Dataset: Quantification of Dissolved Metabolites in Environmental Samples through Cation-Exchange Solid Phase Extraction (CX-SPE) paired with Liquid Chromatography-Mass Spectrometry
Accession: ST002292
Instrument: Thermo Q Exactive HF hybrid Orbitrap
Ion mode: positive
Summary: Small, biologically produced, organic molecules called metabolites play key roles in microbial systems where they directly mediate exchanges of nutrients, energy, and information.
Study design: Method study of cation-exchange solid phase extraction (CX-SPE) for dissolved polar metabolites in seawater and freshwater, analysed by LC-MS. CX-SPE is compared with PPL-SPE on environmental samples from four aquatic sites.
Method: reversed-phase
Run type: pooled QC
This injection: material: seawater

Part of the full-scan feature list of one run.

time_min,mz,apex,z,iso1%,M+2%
1.93,254.160,8.0e4,-,-,-
1.93,99.014,7.8e4,-,-,-
1.93,237.133,7.4e4,-,-,-
1.94,259.115,1.1e5,-,-,-
1.94,171.102,8.0e4,-,-,-
1.94,130.065,6.7e4,-,-,-
1.94,289.050,6.1e4,-,-,-
1.94,160.030,2.3e5,2,16,-
1.94,148.522,2.1e5,-,-,-
1.94,127.075,1.5e5,-,-,-
1.95,270.191,1.9e5,1,13,-
1.95,246.170,1.7e5,-,-,-
1.95,131.118,1.5e5,-,-,-
1.95,253.165,1.4e5,-,-,-
1.96,298.223,1.7e5,-,-,-
1.96,275.147,1.4e5,-,-,-
1.96,110.522,9.9e4,-,-,-
1.96,233.967,6.1e4,-,-,-
1.97,149.023,2.1e5,-,-,-
1.98,127.076,1.4e5,-,-,-
1.98,203.139,1.4e5,-,-,-
1.98,163.050,8.7e4,-,-,-
1.98,284.171,8.5e4,-,-,-
1.98,180.102,7.4e4,-,-,-
1.99,227.175,3.1e5,1,14,-
1.99,218.139,8.4e4,-,-,-
2.00,155.070,1.5e5,-,-,-
2.00,190.107,9.5e4,-,-,-
2.00,152.071,8.1e4,-,-,-
2.00,173.081,6.1e4,-,-,-
2.02,230.085,9.3e4,-,-,-
2.02,99.014,6.4e4,-,-,-
2.02,155.154,4.2e5,1,10,-
2.02,223.154,7.5e4,-,-,-
2.03,228.105,1.7e5,-,-,-
2.03,189.066,1.0e5,-,-,-
2.03,138.084,7.1e4,-,-,-
2.03,142.552,1.8e5,-,-,-
2.03,144.021,1.0e5,-,-,-
2.03,178.050,6.3e4,-,-,-
2.04,170.105,5.2e5,1,14,-
2.04,152.095,4.8e5,1,12,-
2.04,154.060,3.6e5,2,16,-
2.04,165.568,2.6e5,2,16,-
2.04,145.055,2.5e5,-,-,-
2.04,139.091,2.2e5,-,-,-
2.04,187.144,2.2e5,-,-,-
2.04,123.097,1.5e5,-,-,-
2.04,192.087,1.1e5,-,-,-
2.04,132.075,1.1e5,-,-,-
2.04,271.065,1.1e5,-,-,-
2.04,246.008,8.4e4,-,-,-
2.04,155.529,8.3e4,-,-,-
2.04,153.026,7.6e4,-,-,-
2.04,253.055,1.9e5,-,-,-
2.04,294.081,1.8e5,-,-,-
2.04,264.144,1.3e5,-,-,-
2.04,167.034,1.3e5,-,-,-
2.04,257.076,1.0e5,-,-,-
2.04,133.547,7.5e4,-,-,-
2.04,144.552,6.9e4,-,-,-
2.04,231.083,6.4e4,-,-,-
2.05,190.078,2.5e5,-,-,-
2.05,110.522,9.5e4,-,-,-
2.05,153.557,8.6e4,-,-,-
2.05,131.068,6.7e4,-,-,-
2.06,199.094,1.7e5,-,-,-
2.07,169.086,2.1e5,-,-,-
2.07,198.149,2.0e5,-,-,-
2.07,101.060,1.7e5,-,-,-
2.09,110.522,9.4e4,-,-,-
2.09,152.064,6.1e4,-,-,-
2.09,127.075,1.2e5,-,-,-
2.10,105.034,1.6e5,-,-,-
2.10,142.123,1.4e5,-,-,-
2.10,350.187,1.3e5,-,-,-
2.10,130.539,6.9e4,-,-,-
2.11,253.191,4.0e5,1,15,-
2.11,188.563,1.8e5,-,-,-
2.12,91.055,2.4e5,-,-,-
2.12,299.095,1.7e5,1,32,44
2.12,511.180,1.5e5,1,24,-
2.12,314.092,1.1e5,-,-,-
2.12,99.014,7.5e4,-,-,-
2.13,373.263,1.3e5,-,-,-
2.13,183.102,1.1e5,-,-,-
2.14,365.157,8.1e4,-,-,-
2.15,127.075,9.2e4,-,-,-
2.16,212.165,2.4e5,1,15,-
2.17,358.207,5.4e5,1,14,-
2.17,186.149,4.8e5,1,10,-
2.17,386.239,1.1e5,-,-,-
2.17,173.071,1.1e5,-,-,-
2.17,363.163,8.7e4,-,-,-
2.17,341.181,9.1e4,-,-,-
2.18,170.118,9.9e4,-,-,-
2.20,145.076,1.9e5,-,-,-
2.21,309.057,1.2e5,-,-,-
2.21,210.149,8.0e4,-,-,-
2.21,102.533,6.4e4,-,-,-
2.21,120.045,1.1e5,-,-,-
2.21,110.522,1.0e5,-,-,-
2.21,208.133,8.4e4,-,-,-
2.22,209.165,1.1e5,-,-,-
2.23,272.233,4.0e5,1,18,-
2.23,249.158,3.9e5,1,14,-
2.23,149.023,2.7e5,-,-,-
2.24,133.139,2.7e5,-,-,-
2.24,110.522,9.2e4,-,-,-
2.25,149.023,2.5e5,-,-,-
2.25,135.097,1.4e5,-,-,-
2.25,126.092,1.1e5,-,-,-
2.25,162.058,8.8e4,-,-,-
2.27,158.118,7.6e4,-,-,-
2.27,109.102,1.7e5,-,-,-
2.29,174.113,1.2e5,-,-,-
2.30,156.102,9.3e4,-,-,-
2.31,245.186,7.5e4,-,-,-
2.32,149.023,2.2e5,-,-,-
2.32,171.102,1.4e5,-,-,-
2.34,174.055,4.6e5,1,10,-
2.34,133.029,6.2e4,-,-,-
2.35,198.149,1.5e5,-,-,-
2.35,198.103,7.6e4,-,-,-
2.35,99.014,7.3e4,-,-,-
2.36,102.533,6.6e4,-,-,-
2.36,147.055,6.4e4,-,-,-
2.37,197.097,5.3e5,1,10,-
2.37,179.086,1.7e5,-,-,-
2.38,216.096,2.6e5,-,-,-
2.38,127.021,9.5e4,-,-,-
2.38,110.522,9.2e4,-,-,-
2.39,418.265,1.4e5,1,23,-
2.42,124.076,3.2e5,-,-,-
2.42,110.522,8.6e4,-,-,-
2.42,259.152,6.6e4,-,-,-
2.43,182.118,1.0e5,-,-,-
2.44,276.144,8.3e4,-,-,-
2.45,166.050,8.5e4,-,-,-
2.46,186.149,2.1e5,1,11,-
2.46,115.076,1.2e5,-,-,-
2.47,127.076,1.1e5,-,-,-
2.48,217.107,8.1e4,-,-,-
2.48,143.118,6.4e4,-,-,-
2.50,109.102,2.0e5,-,-,-
2.50,127.075,1.7e5,-,-,-
2.52,99.014,6.2e4,-,-,-
2.52,187.144,1.5e5,-,-,-
2.53,188.563,1.8e5,-,-,-
2.53,170.118,8.2e4,-,-,-
2.53,149.023,1.8e5,-,-,-
2.55,135.044,1.1e5,-,-,-
2.55,245.186,7.2e4,-,-,-
2.58,167.055,3.0e5,-,-,-
2.58,147.055,1.6e5,-,-,-
2.58,194.154,1.6e5,-,-,-
2.58,149.045,2.1e5,-,-,-
2.58,190.071,1.2e5,-,-,-
2.59,110.522,1.2e5,-,-,-
2.59,314.217,1.1e5,-,-,-
2.59,151.042,1.1e5,-,-,-
2.60,319.173,6.6e4,-,-,-
2.61,129.091,1.1e5,-,-,-
2.61,149.023,1.7e5,-,-,-
2.61,143.107,9.0e4,-,-,-
2.61,181.086,8.0e4,-,-,-
2.62,324.129,7.4e4,-,-,-
2.62,196.094,6.5e4,-,-,-
2.63,126.092,2.8e5,-,-,-
2.63,145.134,1.5e5,-,-,-
2.63,174.055,1.3e5,-,-,-
2.64,127.021,2.0e5,-,-,-
2.64,169.122,6.8e4,-,-,-
2.64,123.117,1.2e5,-,-,-
2.64,110.522,9.2e4,-,-,-
2.64,107.086,8.7e4,-,-,-
2.65,328.197,6.3e4,-,-,-
2.66,139.112,7.9e4,-,-,-
2.69,172.133,1.2e5,-,-,-
2.70,127.076,1.2e5,-,-,-
2.70,180.102,8.8e4,-,-,-
2.70,155.107,1.3e5,-,-,-
2.71,149.023,2.0e5,-,-,-
2.71,110.522,9.8e4,-,-,-
2.73,99.014,6.3e4,-,-,-
2.74,123.081,8.5e4,-,-,-
2.74,168.138,8.1e4,-,-,-
2.74,186.113,7.4e4,-,-,-
2.75,169.086,2.0e5,1,12,-
2.75,109.065,1.6e5,-,-,-
2.75,214.143,6.4e4,-,-,-
2.75,111.081,1.7e5,-,-,-
2.76,154.123,1.5e5,-,-,-
2.76,130.123,7.1e4,-,-,-
2.78,110.522,8.6e4,-,-,-
2.79,149.023,1.6e5,-,-,-
2.79,99.014,7.3e4,-,-,-
2.79,389.258,3.0e5,-,-,-
2.80,158.096,9.5e4,-,-,-
2.81,393.210,5.3e5,1,18,-
2.81,416.286,3.7e5,1,22,-
2.81,371.228,3.1e5,-,-,-
2.81,181.086,6.6e4,-,-,-
2.81,188.563,1.6e5,2,32,-
2.82,162.055,9.5e4,-,-,-
2.82,226.090,4.6e5,1,10,5
2.83,110.522,8.9e4,-,-,-
2.83,133.968,6.8e4,-,-,-
2.83,409.184,6.7e4,-,-,-
2.84,127.076,1.7e5,-,-,-
2.84,102.533,6.2e4,-,-,-
2.86,149.023,1.5e5,-,-,-
2.86,152.064,7.9e4,-,-,-
2.86,216.159,6.3e4,-,-,-
2.88,110.522,1.1e5,-,-,-
2.88,208.133,7.3e4,-,-,-
2.88,186.149,1.7e5,-,-,-
2.88,193.084,7.1e4,-,-,-
2.89,402.234,2.7e5,1,21,-
2.89,171.102,1.6e5,-,-,-
2.89,111.044,1.3e5,-,-,-
2.92,147.055,4.9e5,-,-,-
2.93,153.091,2.2e5,1,11,-
2.93,149.023,1.4e5,-,-,-
2.93,188.128,8.8e4,-,-,-
2.94,110.522,1.1e5,-,-,-
2.94,145.122,2.9e5,1,11,-
2.94,130.086,1.0e5,-,-,-
2.95,142.123,1.7e5,-,-,-
2.95,119.054,1.6e5,-,-,-
2.95,204.054,7.9e4,-,-,-
2.95,101.097,3.8e5,1,8,-
2.95,186.044,2.7e5,-,-,-
2.95,121.557,2.0e5,-,-,-
2.95,131.064,1.3e5,-,-,-
2.95,229.122,8.4e4,-,-,-
2.95,191.023,6.9e4,-,-,-
2.95,213.924,6.7e4,-,-,-
2.95,251.201,6.4e4,-,-,-
2.96,182.106,3.9e5,2,19,-
2.96,263.058,1.2e5,-,-,-
2.96,262.050,1.2e5,-,-,-
2.96,142.572,1.0e5,-,-,-
2.96,228.098,9.9e4,-,-,-
2.96,99.014,8.9e4,-,-,-
2.97,233.097,3.2e5,1,14,-
2.97,201.089,2.3e5,-,-,-
2.97,347.241,2.1e5,-,-,-
2.97,252.198,1.9e5,-,-,-
2.97,145.017,1.0e5,-,-,-
2.97,207.585,9.0e4,-,-,-
2.97,222.528,8.6e4,-,-,-
2.97,202.016,7.8e4,-,-,-
2.97,262.238,7.4e4,-,-,-
2.97,231.108,7.3e4,-,-,-
2.97,211.144,2.2e5,-,-,-
2.97,121.557,2.0e5,-,-,-
2.97,130.967,8.2e4,-,-,-
2.97,149.035,8.1e4,-,-,-
2.97,236.222,7.1e4,-,-,-
2.98,102.533,7.1e4,-,-,-
2.98,288.112,7.0e4,-,-,-
2.99,167.086,6.5e4,-,-,-
3.00,197.097,3.4e5,-,-,-
3.00,151.091,2.0e5,-,-,-
3.00,99.014,6.3e4,-,-,-
3.02,198.103,1.2e5,-,-,-
3.03,149.023,1.5e5,-,-,-
3.03,159.052,9.0e4,-,-,-
3.03,179.086,8.1e4,-,-,-
3.05,219.079,9.1e4,-,-,-
3.05,237.075,6.3e4,-,-,-
3.05,188.563,1.9e5,-,-,-
3.05,158.549,1.0e5,-,-,-
3.05,218.073,9.9e4,-,-,-
3.05,178.080,8.4e4,-,-,-
3.05,110.522,7.8e4,-,-,-
3.05,179.086,7.3e4,-,-,-
3.05,275.064,6.8e4,-,-,-
3.06,125.060,1.6e5,-,-,-
3.06,129.055,1.6e5,-,-,-
3.06,252.217,1.4e5,-,-,-
3.06,101.060,1.8e5,-,-,-
3.07,208.133,8.3e4,-,-,-
3.08,119.049,8.3e4,-,-,-
3.09,207.159,1.6e5,-,-,-
3.09,149.023,1.5e5,-,-,-
3.09,229.141,1.2e5,-,-,-
3.09,159.102,7.0e4,-,-,-
3.10,141.091,2.0e5,-,-,-
3.10,186.149,1.7e5,-,-,-
3.10,95.086,5.1e5,1,8,-
3.10,232.154,1.1e5,-,-,-
3.11,216.096,2.5e5,-,-,-
3.11,149.023,1.4e5,-,-,-
3.11,181.084,9.1e4,-,-,-
3.12,150.091,1.4e5,-,-,-
3.12,125.096,1.1e5,-,-,-
3.12,99.014,6.3e4,-,-,-
3.13,143.107,1.5e5,-,-,-
3.14,192.065,7.9e4,-,-,-
3.16,110.522,9.8e4,-,-,-
3.16,134.060,2.4e5,1,7,-
3.16,149.023,1.2e5,-,-,-
3.17,457.112,1.3e5,1,20,-
3.17,113.096,7.8e4,-,-,-
3.17,200.165,2.1e5,1,14,-
3.17,147.044,1.5e5,-,-,-
3.19,292.100,1.7e5,-,-,-
3.20,462.291,1.2e5,-,-,-
3.21,136.076,1.5e5,-,-,-
3.21,120.056,9.7e4,-,-,-
3.21,110.522,8.7e4,-,-,-
3.22,129.128,8.9e4,-,-,-
3.22,124.048,7.5e4,-,-,-
3.22,97.515,6.6e4,-,-,-
3.24,130.123,3.5e5,1,8,-
3.25,149.023,1.4e5,-,-,-
3.26,157.047,1.9e5,-,-,-
3.26,168.138,9.7e4,-,-,-
3.27,110.522,9.3e4,-,-,-
3.27,179.037,9.2e4,-,-,-
3.28,102.533,6.4e4,-,-,-
3.30,139.092,1.1e5,-,-,-
3.31,202.086,1.1e5,-,-,-
3.33,188.563,2.3e5,-,-,-
3.34,110.522,9.9e4,-,-,-
3.34,255.011,2.2e5,-,-,-
3.34,149.023,1.3e5,-,-,-
3.34,165.046,1.3e5,-,-,-
3.34,298.042,7.6e4,-,-,-
3.34,253.577,6.2e4,-,-,-
3.35,216.096,2.7e5,-,-,-
3.35,152.099,1.2e5,-,-,-
3.35,184.540,8.5e4,-,-,-
3.35,232.120,8.4e4,-,-,-
3.35,316.053,8.9e4,-,-,-
3.35,213.924,7.8e4,-,-,-
3.35,151.092,6.8e4,-,-,-
3.36,167.549,2.0e5,-,-,-
3.37,134.090,2.5e5,-,-,-
3.37,138.055,1.7e5,-,-,-
3.39,226.180,1.3e5,1,21,-
3.40,110.522,1.2e5,-,-,-
3.40,180.102,9.3e4,-,-,-
3.41,99.532,2.7e5,-,-,-
3.41,149.023,1.3e5,-,-,-
3.42,301.137,1.0e5,-,-,-
3.42,130.065,1.4e5,-,-,-
3.42,322.051,9.3e4,-,-,-
3.42,271.152,8.8e4,-,-,-
3.42,214.907,6.1e4,-,-,-
3.44,190.050,7.8e4,-,-,-
3.45,188.563,2.4e5,-,-,-
3.45,102.533,7.9e4,-,-,-
3.45,116.002,4.1e5,-,-,-
3.46,227.070,6.7e4,-,-,-
3.47,267.207,7.4e4,-,-,-
3.47,198.149,6.1e4,-,-,-
3.48,188.563,2.4e5,-,-,-
3.50,149.023,1.2e5,-,-,-
3.50,358.244,6.8e4,-,-,-
3.51,188.563,2.2e5,-,-,-
3.51,135.117,7.1e4,-,-,-
3.52,127.112,6.3e4,-,-,-
3.53,173.071,6.5e4,-,-,-
3.54,135.044,2.3e5,1,10,-
3.54,163.039,2.3e5,1,11,-
3.54,143.107,1.7e5,-,-,-
3.54,110.522,1.3e5,-,-,-
3.54,125.096,1.2e5,-,-,-
3.55,148.052,1.1e5,-,-,-
3.55,254.070,9.9e4,-,-,-
3.55,102.533,8.1e4,-,-,-
3.56,273.167,6.0e5,1,13,-
3.56,296.243,1.9e5,1,17,-
3.56,265.191,1.0e5,-,-,-
3.57,219.543,2.1e5,2,25,-
3.57,149.023,1.4e5,-,-,-
3.57,175.097,9.4e4,-,-,-
3.57,222.528,6.8e4,-,-,-
3.57,150.091,6.7e4,-,-,-
3.57,210.538,2.0e5,2,27,-
3.57,231.051,1.6e5,2,27,-
3.57,157.086,1.4e5,-,-,-
3.57,338.025,8.3e4,-,-,-
3.57,168.565,8.2e4,-,-,-
3.57,208.036,6.6e4,-,-,-
3.59,157.134,4.0e5,1,10,-
3.59,234.034,9.8e4,-,-,-
3.59,834.092,8.8e4,-,-,-
3.59,188.563,2.2e5,-,-,-
3.59,243.044,1.2e5,-,-,-
3.60,141.091,1.5e5,-,-,-
3.60,459.526,9.5e4,-,-,-
3.60,149.023,1.1e5,-,-,-
3.60,102.533,7.6e4,-,-,-
3.61,439.563,3.3e5,2,31,-
3.63,274.144,6.2e4,-,-,-
3.63,110.522,1.4e5,-,-,-
